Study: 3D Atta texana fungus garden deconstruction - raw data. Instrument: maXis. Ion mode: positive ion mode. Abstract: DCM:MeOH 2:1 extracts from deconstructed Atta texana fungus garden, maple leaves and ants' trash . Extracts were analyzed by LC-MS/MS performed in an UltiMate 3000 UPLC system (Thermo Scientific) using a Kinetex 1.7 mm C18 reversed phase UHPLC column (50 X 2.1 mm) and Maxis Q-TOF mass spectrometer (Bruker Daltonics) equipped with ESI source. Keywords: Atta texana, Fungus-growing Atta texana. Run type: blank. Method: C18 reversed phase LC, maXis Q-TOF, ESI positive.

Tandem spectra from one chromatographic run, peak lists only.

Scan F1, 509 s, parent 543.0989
{"msms": [[167.0439, 5], [169.0526, 5], [173.0981, 4], [223.0644, 4], [225.0386, 9], [226.0403, 8], [227.0348, 10], [228.0423, 5], [255.2288, 4], [256.2523, 8], [263.1650, 5], [264.8464, 4], [284.2934, 6], [299.0605, 8], [300.0539, 7], [300.1601, 4], [301.0618, 7], [303.0500, 5], [311.2939, 9], [403.1918, 4], [404.9721, 4], [543.1031, 100]]}

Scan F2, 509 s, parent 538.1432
{"msms": [[108.0520, 8], [109.1017, 7], [167.0574, 13], [223.0637, 56], [224.0570, 19], [225.0415, 64], [256.2580, 10], [281.0490, 11], [281.2911, 28], [282.2781, 88], [283.2781, 16], [285.0063, 9], [299.0601, 100], [299.3024, 17], [300.0640, 10], [301.0547, 10], [344.9755, 11], [345.9769, 8], [359.0262, 16], [400.9770, 8], [415.0328, 9], [416.0348, 7]]}

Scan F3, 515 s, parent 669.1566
{"msms": [[125.1002, 9], [137.0904, 9], [149.0415, 22], [167.0535, 36], [168.0527, 22], [225.0395, 9], [239.0942, 26], [292.2251, 9], [299.0579, 27], [300.0626, 12], [303.0200, 10], [344.9767, 15], [355.0677, 11], [359.0240, 16], [400.9885, 9], [418.9915, 24], [460.9476, 17], [476.0117, 10], [478.9556, 18], [540.0112, 14], [622.0295, 100], [623.0250, 19]]}

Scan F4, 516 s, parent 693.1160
{"msms": [[102.0558, 4], [167.0521, 4], [168.0568, 4], [191.1761, 4], [203.1727, 3], [223.0595, 4], [225.0569, 4], [261.2199, 3], [299.0525, 6], [338.0970, 3], [344.9748, 3], [355.0683, 4], [357.0802, 5], [358.0494, 3], [359.0361, 3], [363.0132, 3], [402.9799, 3], [415.0395, 5], [417.0328, 6], [418.9962, 3], [420.9928, 3], [693.1169, 100]]}

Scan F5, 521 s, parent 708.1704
{"msms": [[223.0628, 11], [225.0413, 7], [225.0617, 6], [227.0381, 5], [285.0158, 5], [286.0089, 6], [287.0061, 7], [299.0602, 14], [300.0595, 4], [301.0566, 8], [302.0580, 5], [304.0170, 4], [355.0691, 10], [356.0694, 10], [357.0654, 19], [358.0692, 9], [360.0318, 5], [361.0291, 14], [362.0254, 6], [431.0883, 5], [432.0843, 4], [708.1703, 100]]}

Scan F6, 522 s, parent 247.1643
{"msms": [[120.0543, 8], [124.0836, 100], [125.0873, 23], [148.0815, 30], [149.0840, 9], [152.1146, 5], [154.0776, 6], [164.0747, 7], [165.1108, 6], [172.0890, 5], [229.0999, 6]]}

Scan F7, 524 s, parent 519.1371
{"msms": [[149.0420, 16], [150.0440, 6], [167.0531, 100], [168.0549, 18], [225.0427, 10], [239.0943, 23], [241.0895, 7], [281.0485, 12], [283.0373, 6], [285.0245, 11], [299.0609, 83], [300.0568, 7], [322.0779, 8], [326.9611, 11], [342.9988, 7], [344.9749, 40], [345.9826, 8], [355.0727, 12], [359.0250, 56], [360.0295, 23], [361.0320, 17], [415.0305, 11]]}

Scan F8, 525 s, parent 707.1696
{"msms": [[167.0509, 5], [168.0550, 5], [223.0608, 13], [224.0617, 5], [225.0401, 7], [225.0604, 6], [285.0079, 15], [287.0068, 6], [299.0614, 12], [300.0626, 5], [301.0610, 14], [304.0267, 5], [355.0684, 12], [356.0679, 10], [357.0646, 18], [358.0710, 7], [359.0277, 8], [361.0233, 9], [362.0270, 4], [430.0853, 4], [431.0867, 4], [707.1675, 100]]}

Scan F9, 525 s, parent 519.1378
{"msms": [[97.0649, 10], [147.0634, 13], [148.0599, 9], [167.0525, 100], [168.0567, 27], [169.0551, 11], [208.0300, 12], [225.0375, 12], [240.0862, 9], [281.0473, 26], [285.0056, 12], [299.0637, 79], [300.0618, 17], [326.9666, 15], [344.9720, 58], [345.9781, 21], [346.9735, 11], [359.0297, 57], [360.0258, 22], [361.0333, 14], [417.0287, 16], [517.3664, 10]]}

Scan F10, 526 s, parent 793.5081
{"msms": [[147.0628, 2], [167.0555, 1], [173.0901, 1], [201.1097, 2], [202.1138, 1], [223.0587, 1], [224.0667, 1], [255.1711, 1], [313.2378, 1], [314.2417, 1], [355.0576, 1], [369.1476, 1], [480.9488, 1], [481.2726, 3], [482.2780, 1], [535.3265, 4], [536.3306, 1], [570.2584, 1], [681.3862, 4], [682.3940, 1], [683.3813, 1], [793.5083, 100]]}

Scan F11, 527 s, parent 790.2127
{"msms": [[111.0419, 11], [129.0498, 15], [149.0403, 15], [184.0715, 40], [201.1104, 22], [273.1797, 12], [285.1208, 11], [299.0571, 13], [300.0684, 14], [313.2374, 100], [314.2376, 34], [335.2183, 11], [401.2145, 45], [460.9314, 14], [478.9652, 11], [481.2823, 34], [513.3431, 30], [514.3481, 18], [535.3192, 18], [595.9377, 14], [681.3706, 30], [787.5408, 11]]}

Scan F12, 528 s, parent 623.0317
{"msms": [[125.9882, 4], [269.9378, 5], [287.9473, 4], [289.9438, 7], [291.9369, 5], [329.9588, 4], [331.9526, 13], [333.9498, 5], [351.9603, 9], [353.9566, 5], [393.9693, 25], [395.9630, 7], [413.9768, 16], [415.9716, 15], [455.9863, 21], [457.9821, 7], [475.9955, 25], [477.9886, 44], [540.0060, 100], [541.0076, 12], [558.0170, 37], [623.0331, 95]]}

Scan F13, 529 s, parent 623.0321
{"msms": [[204.9710, 4], [269.9361, 4], [287.9438, 4], [289.9421, 7], [290.9255, 4], [311.9471, 4], [331.9522, 12], [333.9480, 5], [351.9597, 9], [393.9684, 24], [395.9671, 5], [413.9736, 15], [415.9729, 12], [455.9875, 21], [457.9831, 7], [475.9928, 22], [477.9879, 38], [478.9919, 4], [540.0060, 100], [541.0067, 11], [558.0169, 30], [623.0338, 93]]}

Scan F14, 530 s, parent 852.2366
{"msms": [[167.0542, 27], [223.0610, 45], [225.0419, 17], [239.0899, 11], [285.0088, 17], [297.0767, 12], [299.0606, 54], [301.0590, 13], [303.0180, 18], [355.0700, 100], [356.0683, 43], [357.0685, 39], [359.0278, 63], [360.0259, 25], [361.0271, 11], [371.0973, 38], [372.1030, 15], [373.0798, 23], [374.0790, 11], [429.0881, 40], [430.0893, 23], [431.0851, 11]]}

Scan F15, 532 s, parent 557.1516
{"msms": [[167.0525, 8], [223.0615, 22], [224.0613, 7], [225.0448, 26], [226.0398, 10], [227.0400, 14], [239.0920, 8], [241.0901, 9], [281.0526, 5], [285.0058, 8], [286.0135, 5], [287.0072, 10], [299.0603, 20], [300.0631, 11], [301.0587, 22], [302.0599, 9], [305.0177, 5], [356.0678, 6], [357.0658, 18], [358.0610, 5], [361.0222, 8], [557.1524, 100]]}

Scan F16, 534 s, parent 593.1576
{"msms": [[167.0533, 38], [221.0833, 8], [223.0610, 18], [225.0407, 38], [239.0929, 58], [240.0942, 13], [266.9978, 14], [281.0491, 11], [285.0080, 90], [286.0092, 19], [287.0049, 11], [299.0603, 100], [300.0616, 23], [301.0574, 11], [303.0191, 23], [344.9762, 9], [355.0690, 87], [356.0699, 27], [357.0667, 12], [373.0803, 8], [418.9947, 30], [419.9945, 9]]}

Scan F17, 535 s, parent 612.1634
{"msms": [[167.0533, 6], [223.0618, 69], [224.0622, 13], [225.0408, 61], [226.0418, 9], [227.0380, 6], [281.0495, 12], [285.0087, 16], [286.0080, 5], [297.0793, 7], [299.0603, 100], [300.0618, 28], [301.0583, 13], [303.0190, 5], [355.0690, 51], [356.0700, 20], [357.0680, 10], [373.0806, 7]]}

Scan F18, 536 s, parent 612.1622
{"msms": [[167.0547, 27], [223.0607, 77], [224.0607, 22], [225.0421, 63], [226.0419, 13], [227.0244, 10], [239.0876, 14], [281.0493, 13], [283.0397, 9], [285.0084, 33], [287.0021, 10], [299.0602, 100], [300.0582, 33], [301.0572, 17], [303.0155, 18], [355.0680, 63], [356.0697, 9], [357.0721, 13], [359.0305, 15], [373.0813, 10], [609.3430, 15], [610.5096, 11]]}

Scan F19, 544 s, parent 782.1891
{"msms": [[167.0515, 5], [223.0621, 8], [224.0631, 5], [225.0576, 6], [285.0082, 5], [286.0068, 5], [287.0071, 6], [299.0609, 14], [300.0612, 7], [301.0587, 13], [302.0574, 5], [355.0677, 18], [356.0689, 14], [357.0660, 24], [358.0677, 9], [359.0281, 10], [359.0652, 5], [360.0291, 7], [361.0248, 14], [362.0261, 5], [373.0952, 6], [782.1901, 100]]}

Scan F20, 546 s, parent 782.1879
{"msms": [[223.0626, 16], [225.0607, 13], [226.0453, 14], [227.0369, 16], [285.0063, 16], [287.0070, 20], [299.0596, 37], [300.0634, 34], [301.0592, 38], [302.0563, 17], [355.0697, 38], [356.0690, 43], [357.0654, 49], [358.0682, 17], [359.0255, 31], [360.0277, 28], [361.0268, 32], [362.0271, 22], [373.0997, 18], [431.0902, 19], [432.0902, 13], [782.1921, 100]]}

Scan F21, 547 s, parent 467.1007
{"msms": [[139.0353, 1], [145.0930, 1], [149.0618, 1], [165.0892, 1], [167.0562, 1], [168.0529, 1], [175.1510, 1], [176.1017, 1], [193.0931, 1], [224.0551, 1], [225.0433, 2], [226.0510, 2], [228.0347, 1], [251.1391, 1], [279.0758, 1], [299.0561, 2], [301.0605, 3], [334.7415, 1], [349.1625, 2], [361.0284, 4], [420.3691, 1], [467.1010, 100]]}

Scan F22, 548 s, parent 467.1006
{"msms": [[97.1011, 3], [99.0380, 3], [147.1148, 4], [162.0454, 3], [167.0547, 3], [173.1279, 3], [177.0904, 2], [189.0904, 3], [225.0451, 6], [226.0412, 3], [227.0333, 5], [228.0267, 3], [235.1646, 3], [239.1215, 2], [241.2042, 3], [326.1959, 2], [344.0146, 2], [362.0183, 3], [385.3019, 2], [464.4353, 2], [465.2513, 3], [467.1019, 100]]}

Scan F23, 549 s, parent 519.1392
{"msms": [[149.0460, 8], [167.0515, 50], [207.0290, 7], [223.0603, 50], [225.0401, 84], [226.0399, 5], [239.0997, 5], [281.0522, 12], [282.0494, 4], [283.0273, 17], [284.0315, 7], [299.0604, 100], [300.0571, 22], [301.0543, 5], [326.9708, 8], [327.9716, 6], [341.0260, 6], [344.9712, 13], [345.9736, 7], [359.0287, 13], [360.0292, 9], [517.3764, 6]]}

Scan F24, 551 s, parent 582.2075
{"msms": [[237.0772, 100], [238.0778, 21], [239.0766, 10]]}

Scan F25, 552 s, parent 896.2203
{"msms": [[163.0573, 16], [167.0530, 63], [168.0520, 13], [221.0828, 13], [239.0928, 41], [299.0604, 39], [552.9732, 17], [594.9427, 27], [595.9385, 18], [608.9838, 100], [609.9944, 41], [610.9802, 23], [611.9786, 15], [612.9463, 14], [624.9866, 51], [625.9848, 23], [626.9861, 27], [713.0568, 66], [714.0534, 33], [715.0614, 34], [716.0712, 14], [801.1265, 19]]}

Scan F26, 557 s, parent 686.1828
{"msms": [[207.0293, 4], [223.0616, 76], [224.0624, 15], [225.0413, 48], [226.0424, 6], [281.0508, 11], [285.0085, 24], [286.0089, 6], [297.0808, 13], [299.0603, 100], [300.0612, 22], [301.0587, 13], [303.0179, 5], [355.0692, 81], [356.0700, 25], [357.0674, 14], [359.0269, 21], [360.0286, 7], [371.0998, 12], [373.0828, 9], [429.0890, 16], [430.0864, 6]]}

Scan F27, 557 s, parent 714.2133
{"msms": [[223.0605, 46], [224.0620, 8], [225.0415, 28], [239.0976, 6], [281.0480, 11], [285.0087, 26], [286.0077, 7], [297.0794, 16], [299.0602, 79], [300.0622, 16], [301.0577, 6], [355.0684, 100], [356.0679, 21], [357.0647, 12], [359.0276, 17], [361.0197, 5], [371.0981, 25], [372.0993, 5], [373.0829, 14], [429.0870, 15], [430.0875, 9], [431.0782, 6]]}

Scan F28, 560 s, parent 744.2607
{"msms": [[167.0531, 37], [181.0699, 25], [221.0834, 12], [223.0623, 17], [225.0404, 23], [237.0774, 100], [238.0796, 28], [239.0911, 24], [240.0900, 16], [285.0055, 31], [299.0618, 72], [300.0604, 22], [355.0681, 61], [356.0685, 21], [357.0606, 24], [359.0283, 63], [360.0252, 24], [361.0250, 14], [371.0990, 23], [415.0323, 12], [429.0931, 30], [431.0846, 12]]}

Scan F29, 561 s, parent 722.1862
{"msms": [[167.0545, 23], [223.0620, 21], [237.0773, 69], [238.0780, 41], [239.0757, 41], [240.0765, 20], [285.0082, 29], [286.0095, 18], [299.0607, 27], [300.0605, 18], [301.0609, 32], [302.0602, 18], [355.0712, 26], [356.0687, 47], [357.0671, 67], [358.0680, 36], [359.0281, 35], [360.0305, 29], [361.0226, 57], [362.0259, 29], [373.0974, 18], [722.1874, 100]]}

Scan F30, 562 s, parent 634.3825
{"msms": [[234.9377, 20], [252.9480, 100], [253.9484, 14], [254.9467, 10], [276.9849, 13]]}

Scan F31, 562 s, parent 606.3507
{"msms": [[234.9365, 17], [252.9485, 100], [253.9471, 12], [254.9457, 9], [276.9853, 6]]}

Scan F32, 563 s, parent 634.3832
{"msms": [[234.9375, 17], [252.9480, 100], [253.9494, 15], [254.9448, 6], [276.9850, 11]]}

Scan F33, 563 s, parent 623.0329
{"msms": [[204.9739, 6], [289.9416, 8], [311.9473, 4], [331.9510, 8], [333.9484, 4], [351.9580, 6], [353.9574, 5], [373.9661, 5], [393.9675, 18], [395.9642, 8], [413.9759, 12], [415.9714, 18], [416.9599, 5], [455.9875, 20], [457.9806, 8], [475.9937, 23], [477.9871, 44], [540.0063, 100], [541.0090, 13], [558.0157, 28], [559.0229, 6], [623.0309, 94]]}

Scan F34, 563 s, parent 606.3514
{"msms": [[234.9349, 12], [252.9483, 100], [253.9454, 17], [254.9464, 12], [263.1636, 4], [276.9839, 14], [282.2715, 4], [294.9970, 4], [299.0659, 4]]}

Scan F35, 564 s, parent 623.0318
{"msms": [[269.9375, 5], [287.9433, 4], [289.9419, 5], [290.9241, 6], [311.9443, 4], [329.9589, 5], [331.9527, 13], [351.9605, 10], [353.9532, 6], [373.9617, 5], [393.9690, 18], [413.9751, 14], [415.9713, 14], [455.9870, 17], [457.9836, 7], [475.9926, 21], [477.9883, 42], [540.0048, 100], [541.0096, 11], [558.0172, 30], [559.0157, 6], [623.0326, 79]]}

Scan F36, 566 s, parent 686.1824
{"msms": [[167.0534, 9], [223.0616, 72], [224.0621, 15], [225.0405, 56], [226.0438, 15], [227.0379, 6], [239.0916, 6], [281.0504, 13], [285.0099, 13], [297.0798, 11], [299.0598, 100], [300.0618, 27], [301.0562, 13], [303.0170, 7], [355.0676, 39], [356.0695, 23], [357.0652, 7], [359.0276, 27], [360.0323, 7], [373.0779, 6], [429.0879, 16], [430.0864, 8]]}

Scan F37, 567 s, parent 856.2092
{"msms": [[223.0615, 5], [225.0531, 3], [285.0078, 4], [286.0085, 3], [287.0059, 3], [299.0607, 8], [300.0608, 5], [301.0580, 6], [355.0686, 16], [356.0689, 14], [357.0668, 18], [358.0671, 8], [359.0270, 6], [360.0276, 5], [361.0261, 7], [371.0999, 5], [372.1005, 4], [373.0964, 6], [374.0954, 3], [429.0869, 3], [431.0865, 4], [856.2075, 100]]}

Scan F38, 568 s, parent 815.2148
{"msms": [[149.0423, 10], [167.0529, 31], [221.0822, 10], [225.0406, 25], [239.0929, 58], [240.0938, 12], [281.0489, 11], [285.0079, 29], [286.0081, 7], [299.0599, 77], [300.0609, 19], [301.0588, 10], [344.9753, 12], [355.0684, 100], [356.0690, 32], [357.0666, 19], [359.0270, 32], [360.0280, 10], [373.0786, 8], [415.0356, 18], [416.0360, 7], [418.9948, 10]]}

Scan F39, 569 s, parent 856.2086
{"msms": [[167.0527, 4], [223.0613, 8], [285.0071, 9], [286.0096, 5], [299.0605, 16], [300.0603, 10], [301.0573, 11], [355.0683, 23], [356.0693, 18], [357.0667, 25], [358.0674, 11], [359.0269, 10], [359.0642, 4], [360.0280, 8], [361.0246, 10], [362.0267, 5], [371.0995, 7], [372.1002, 6], [373.0949, 7], [429.0884, 5], [431.0829, 7], [856.2078, 100]]}

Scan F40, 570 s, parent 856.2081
{"msms": [[223.0609, 13], [225.0523, 10], [285.0082, 15], [299.0603, 23], [300.0606, 20], [301.0579, 21], [355.0686, 36], [356.0698, 27], [357.0657, 38], [358.0663, 17], [359.0283, 16], [359.0671, 8], [360.0285, 14], [361.0231, 17], [362.0229, 8], [371.0982, 8], [373.0927, 10], [374.0875, 9], [375.0769, 10], [430.0844, 8], [431.0893, 8], [856.2102, 100]]}

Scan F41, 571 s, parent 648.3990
{"msms": [[234.9374, 18], [252.9482, 100], [253.9464, 20], [254.9452, 13], [290.9992, 7], [309.0102, 5]]}

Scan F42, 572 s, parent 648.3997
{"msms": [[234.9373, 16], [235.9341, 5], [252.9465, 100], [253.9493, 12], [254.9453, 12], [276.9854, 5]]}

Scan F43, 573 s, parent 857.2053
{"msms": [[167.0521, 13], [227.0427, 4], [239.0925, 7], [286.0075, 4], [299.0613, 8], [300.0633, 5], [301.0536, 6], [302.0573, 7], [355.0685, 5], [356.0658, 12], [357.0662, 19], [358.0679, 4], [359.0387, 4], [359.0595, 5], [360.0267, 6], [361.0241, 6], [374.0915, 4], [429.0824, 5], [431.0881, 4], [855.2067, 91], [855.6886, 4], [857.2064, 100]]}

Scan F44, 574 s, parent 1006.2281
{"msms": [[167.0524, 5], [223.0634, 17], [224.0600, 7], [225.0399, 5], [299.0604, 8], [300.0568, 9], [300.0782, 7], [355.0679, 17], [356.0700, 15], [357.0590, 7], [358.0658, 6], [359.0247, 15], [360.0354, 8], [371.0972, 7], [372.1031, 6], [374.0782, 5], [375.0954, 5], [429.0869, 11], [430.0844, 10], [431.0773, 10], [1004.2433, 9], [1006.2275, 100]]}

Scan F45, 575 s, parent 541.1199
{"msms": [[149.0421, 1], [167.0527, 4], [168.0535, 1], [169.0510, 2], [225.0431, 1], [227.0378, 1], [239.0917, 1], [241.0902, 1], [281.0478, 1], [282.0503, 1], [283.0461, 1], [299.0612, 5], [300.0615, 3], [301.0578, 6], [302.0590, 2], [303.0571, 1], [345.9738, 1], [346.9727, 2], [347.9728, 1], [417.0334, 1], [418.0335, 1], [541.1196, 100]]}

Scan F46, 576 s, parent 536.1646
{"msms": [[149.0419, 11], [167.0529, 38], [168.0535, 5], [223.0610, 6], [225.0399, 10], [239.0928, 12], [281.0497, 12], [283.0314, 4], [299.0595, 100], [300.0600, 24], [301.0577, 13], [344.9745, 19], [345.9755, 6], [359.0258, 11], [415.0352, 11], [416.0353, 5]]}

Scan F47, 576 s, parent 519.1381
{"msms": [[149.0421, 12], [167.0531, 53], [168.0546, 7], [223.0609, 5], [225.0408, 14], [239.0928, 15], [281.0487, 14], [282.0504, 5], [283.0287, 12], [299.0601, 100], [300.0606, 23], [301.0576, 13], [326.9653, 5], [344.9755, 27], [345.9747, 8], [346.9726, 4], [359.0271, 7], [415.0342, 5]]}

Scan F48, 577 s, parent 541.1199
{"msms": [[149.0419, 1], [167.0529, 3], [168.0518, 1], [169.0505, 2], [239.0925, 1], [240.0937, 1], [241.0898, 1], [281.0515, 1], [282.0517, 1], [283.0470, 1], [299.0606, 5], [300.0598, 5], [301.0584, 8], [302.0582, 2], [303.0563, 1], [344.9755, 1], [345.9777, 1], [346.9743, 2], [347.9705, 1], [361.0234, 1], [417.0338, 1], [541.1199, 100]]}

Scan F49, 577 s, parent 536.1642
{"msms": [[149.0419, 10], [167.0527, 40], [168.0535, 5], [223.0609, 6], [225.0409, 10], [239.0931, 12], [281.0498, 13], [283.0314, 4], [299.0599, 100], [300.0605, 26], [301.0577, 13], [344.9748, 20], [345.9738, 6], [359.0273, 12], [415.0356, 12], [416.0350, 5]]}

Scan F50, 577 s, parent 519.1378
{"msms": [[149.0417, 10], [167.0530, 51], [168.0541, 6], [225.0402, 14], [239.0930, 11], [281.0493, 17], [282.0503, 5], [283.0279, 12], [299.0601, 100], [300.0604, 25], [301.0583, 12], [326.9638, 5], [344.9755, 25], [345.9745, 8], [359.0271, 9]]}

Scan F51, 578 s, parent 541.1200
{"msms": [[149.0414, 1], [167.0532, 6], [168.0525, 2], [169.0507, 3], [225.0437, 1], [239.0940, 1], [281.0503, 1], [283.0472, 1], [299.0594, 7], [300.0599, 6], [301.0578, 9], [302.0574, 4], [303.0556, 2], [328.9594, 1], [344.9781, 1], [345.9761, 1], [346.9696, 3], [347.9762, 1], [361.0235, 1], [417.0311, 2], [418.0313, 1], [541.1196, 100]]}

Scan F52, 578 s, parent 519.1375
{"msms": [[149.0411, 7], [167.0535, 45], [168.0527, 6], [223.0587, 5], [225.0421, 14], [239.0921, 13], [281.0491, 14], [283.0310, 11], [299.0594, 100], [300.0619, 27], [301.0576, 13], [326.9631, 5], [344.9738, 28], [345.9731, 8], [359.0267, 12], [415.0359, 5]]}

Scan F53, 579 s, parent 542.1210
{"msms": [[149.0424, 1], [167.0536, 6], [168.0558, 4], [169.0518, 4], [170.0552, 1], [225.0425, 2], [240.0980, 3], [241.0878, 2], [282.0504, 2], [283.0494, 3], [285.0272, 1], [299.0581, 5], [300.0609, 7], [301.0589, 10], [302.0586, 6], [303.0604, 4], [345.9776, 2], [346.9735, 3], [347.9779, 2], [348.9691, 2], [418.0359, 3], [542.1222, 100]]}

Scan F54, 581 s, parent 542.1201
{"msms": [[167.0516, 5], [168.0521, 9], [169.0495, 6], [172.0151, 1], [225.0459, 1], [283.0485, 4], [284.0526, 1], [285.0230, 1], [299.0626, 5], [300.0563, 5], [301.0601, 7], [302.0598, 10], [303.0656, 2], [330.9646, 2], [345.9725, 3], [346.9751, 2], [347.9690, 2], [348.9716, 2], [362.0173, 2], [363.0140, 1], [418.0399, 1], [542.1207, 100]]}

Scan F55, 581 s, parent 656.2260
{"msms": [[237.0766, 100], [238.0773, 24], [239.0769, 11], [299.0582, 4], [311.0981, 6]]}

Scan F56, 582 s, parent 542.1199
{"msms": [[150.0437, 3], [151.0215, 2], [151.0379, 2], [167.0496, 8], [179.1044, 2], [225.0780, 3], [281.0520, 2], [283.0449, 2], [284.0517, 4], [285.0389, 3], [299.0554, 4], [300.0616, 5], [301.0564, 12], [302.0559, 7], [303.0657, 6], [346.9685, 6], [347.9714, 5], [417.0220, 2], [418.0347, 4], [419.0313, 6], [438.0573, 2], [542.1226, 100]]}

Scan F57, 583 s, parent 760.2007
{"msms": [[223.0614, 100], [224.0610, 9], [225.0413, 35], [226.0398, 15], [281.0539, 12], [285.0092, 23], [297.0845, 9], [299.0593, 91], [300.0599, 36], [301.0599, 9], [303.0160, 13], [355.0680, 97], [356.0691, 36], [357.0678, 21], [359.0279, 44], [360.0264, 14], [361.0311, 7], [371.0995, 31], [372.0998, 14], [373.0873, 17], [429.0908, 16], [430.0808, 9]]}

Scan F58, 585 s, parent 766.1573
{"msms": [[223.0609, 16], [224.0617, 9], [225.0547, 11], [226.0433, 4], [227.0364, 4], [285.0085, 5], [297.0807, 3], [299.0606, 17], [300.0612, 12], [301.0585, 15], [302.0574, 6], [355.0675, 13], [356.0691, 13], [357.0683, 18], [358.0657, 8], [359.0632, 5], [361.0228, 4], [371.0986, 4], [372.0992, 4], [373.0961, 6], [431.0855, 4], [766.1578, 100]]}

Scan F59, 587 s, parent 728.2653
{"msms": [[147.0635, 8], [167.0525, 43], [168.0514, 9], [190.0742, 8], [223.0582, 9], [225.0389, 45], [227.0389, 16], [239.0923, 100], [240.0947, 17], [241.0903, 28], [281.0544, 13], [295.1031, 8], [299.0599, 62], [300.0630, 14], [301.0609, 19], [303.0175, 16], [355.0680, 27], [356.0643, 12], [357.0704, 8], [359.0257, 37], [360.0265, 10], [429.0885, 8]]}

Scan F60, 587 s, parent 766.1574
{"msms": [[223.0608, 21], [224.0605, 14], [225.0459, 13], [227.0403, 8], [286.0098, 6], [287.0063, 5], [299.0600, 20], [300.0582, 12], [301.0567, 23], [302.0576, 5], [355.0671, 11], [356.0699, 17], [357.0677, 22], [358.0678, 12], [359.0272, 6], [359.0629, 5], [361.0227, 6], [375.0778, 5], [705.1901, 7], [706.1895, 6], [707.1884, 6], [766.1570, 100]]}

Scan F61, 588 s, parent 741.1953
{"msms": [[149.0423, 10], [167.0529, 47], [168.0548, 6], [221.0823, 6], [225.0406, 22], [239.0917, 39], [240.0937, 7], [281.0495, 13], [285.0092, 11], [299.0595, 100], [300.0607, 25], [301.0581, 10], [341.0161, 5], [344.9727, 16], [345.9737, 5], [355.0683, 13], [356.0664, 5], [359.0264, 46], [360.0257, 13], [361.0254, 7], [415.0362, 17], [416.0367, 6]]}

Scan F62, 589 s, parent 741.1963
{"msms": [[149.0427, 14], [167.0527, 32], [168.0510, 9], [221.0814, 7], [225.0414, 30], [226.0445, 9], [239.0935, 35], [240.0910, 6], [281.0477, 16], [283.0254, 6], [285.0083, 15], [299.0602, 100], [300.0632, 21], [301.0585, 11], [341.0163, 12], [344.9779, 12], [355.0667, 17], [359.0276, 41], [360.0251, 16], [361.0301, 7], [415.0338, 12], [416.0346, 7]]}

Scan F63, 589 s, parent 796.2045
{"msms": [[225.0414, 29], [237.0760, 100], [238.0823, 31], [239.0730, 52], [240.0864, 21], [285.0046, 28], [286.0064, 31], [287.0075, 25], [299.0585, 51], [300.0627, 45], [301.0604, 31], [302.0570, 22], [355.0670, 56], [356.0679, 32], [357.0652, 87], [358.0683, 38], [359.0289, 26], [360.0258, 40], [361.0229, 24], [362.0267, 27], [431.0742, 23], [796.2053, 99]]}
